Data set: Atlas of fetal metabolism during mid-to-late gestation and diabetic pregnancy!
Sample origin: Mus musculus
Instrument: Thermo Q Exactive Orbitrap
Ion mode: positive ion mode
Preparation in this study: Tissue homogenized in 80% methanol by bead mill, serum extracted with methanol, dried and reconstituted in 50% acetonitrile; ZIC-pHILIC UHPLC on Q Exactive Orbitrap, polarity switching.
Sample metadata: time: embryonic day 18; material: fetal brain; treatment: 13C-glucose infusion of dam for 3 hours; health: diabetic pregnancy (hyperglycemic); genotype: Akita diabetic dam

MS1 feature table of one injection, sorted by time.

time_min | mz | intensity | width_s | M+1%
9.92 | 516.1839 | 2.0e5 | 19 | 26
9.92 | 322.1231 | 1.7e5 | 19 | 12
9.92 | 350.1543 | 1.4e5 | 22 | 16
9.92 | 212.0632 | 1.1e5 | 13 | -
9.92 | 152.0468 | 1.0e5 | 888 | -
9.92 | 158.0439 | 8.9e4 | 19 | -
9.92 | 400.2427 | 8.8e4 | 363 | -
9.92 | 424.1544 | 8.7e4 | 22 | 19
9.92 | 446.1152 | 8.4e4 | 19 | -
9.92 | 88.0389 | 8.3e4 | 16 | -
9.92 | 827.9199 | 7.5e4 | 51 | -
9.92 | 70.2408 | 5.5e4 | 16 | -
9.92 | 269.0759 | 5.0e4 | 19 | -
9.92 | 290.0971 | 4.9e4 | 28 | -
9.92 | 276.1947 | 4.6e4 | 588 | -
9.92 | 76.2735 | 4.4e4 | 19 | -
9.92 | 394.1440 | 4.0e4 | 22 | -
9.92 | 241.0808 | 3.6e4 | 19 | -
9.92 | 447.0374 | 3.1e4 | 19 | -
9.92 | 363.1492 | 2.9e4 | 19 | -
9.92 | 452.1497 | 2.7e4 | 16 | -
9.92 | 710.9340 | 2.1e4 | 25 | -
9.92 | 171.1372 | 1.8e4 | 85 | -
9.92 | 175.2045 | 1.8e4 | 25 | -
9.92 | 378.1491 | 1.7e4 | 19 | -
9.92 | 136.0388 | 1.4e4 | 13 | -
9.97 | 192.0498 | 8.8e4 | 19 | -
9.97 | 144.9817 | 8.5e4 | 262 | -
9.97 | 349.0607 | 5.6e4 | 19 | -
9.97 | 186.9998 | 5.6e4 | 28 | -
9.97 | 74.0969 | 4.4e4 | 29 | -
9.97 | 313.1743 | 4.2e4 | 339 | -
9.97 | 235.1167 | 3.3e4 | 598 | -
9.97 | 204.0265 | 3.0e4 | 22 | -
9.97 | 305.1670 | 2.5e4 | 19 | -
9.97 | 368.0930 | 2.5e4 | 19 | -
9.97 | 426.0056 | 2.2e4 | 22 | -
9.97 | 212.0696 | 2.1e4 | 29 | -
9.97 | 384.0696 | 1.9e4 | 16 | -
9.97 | 327.0621 | 1.8e4 | 16 | -
